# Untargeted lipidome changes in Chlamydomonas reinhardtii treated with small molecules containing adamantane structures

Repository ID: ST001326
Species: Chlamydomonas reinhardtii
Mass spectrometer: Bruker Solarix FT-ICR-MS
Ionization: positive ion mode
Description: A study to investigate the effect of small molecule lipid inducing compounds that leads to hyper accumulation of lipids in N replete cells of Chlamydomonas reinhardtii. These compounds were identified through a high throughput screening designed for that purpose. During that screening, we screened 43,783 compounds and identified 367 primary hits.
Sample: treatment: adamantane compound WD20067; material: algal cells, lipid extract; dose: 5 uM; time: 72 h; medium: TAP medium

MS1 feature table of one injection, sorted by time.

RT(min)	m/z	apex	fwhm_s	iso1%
26.13	748.502	3.4e6	51	-
26.14	720.516	9.5e6	17	41
26.14	682.543	2.6e6	18	55
26.14	881.643	2.2e6	9	-
26.15	709.540	6.3e6	6	27
26.15	721.541	5.6e6	12	-
26.16	860.679	3.8e6	14	56
26.18	1940.612	4.5e6	5	-
26.18	1923.948	2.9e6	5	-
26.18	929.764	2.5e6	27	-
26.19	860.705	3.7e6	18	55
26.22	646.652	2.6e6	5	-
26.24	839.641	5.1e6	5	-
26.24	1923.913	2.9e6	11	-
26.25	814.633	3.3e6	8	-
26.25	1944.788	2.8e6	11	-
26.27	854.645	3.8e6	11	58
26.27	866.662	2.5e6	12	-
26.27	882.613	2.1e6	11	-
26.27	893.510	2.0e6	33	-
26.28	796.592	6.1e6	5	-
26.28	890.605	5.5e6	18	-
26.28	891.693	4.5e6	13	-
26.28	890.543	3.0e6	23	-
26.28	907.724	2.2e6	13	-
26.28	932.734	2.1e6	16	-
26.28	929.672	2.0e6	31	-
26.29	929.596	3.1e6	17	-
26.29	957.760	2.3e6	3	-
26.29	406.319	2.2e6	16	57
26.29	932.640	2.1e6	20	58
26.30	864.678	9.8e6	13	-
26.30	880.543	5.8e6	15	64
26.30	1940.576	4.6e6	11	-
26.30	793.618	3.6e6	9	-
26.30	854.598	3.0e6	11	63
26.30	882.693	2.6e6	15	-
26.30	1608.176	2.3e6	10	-
26.30	933.738	2.1e6	12	-
26.32	812.507	1.2e7	15	58
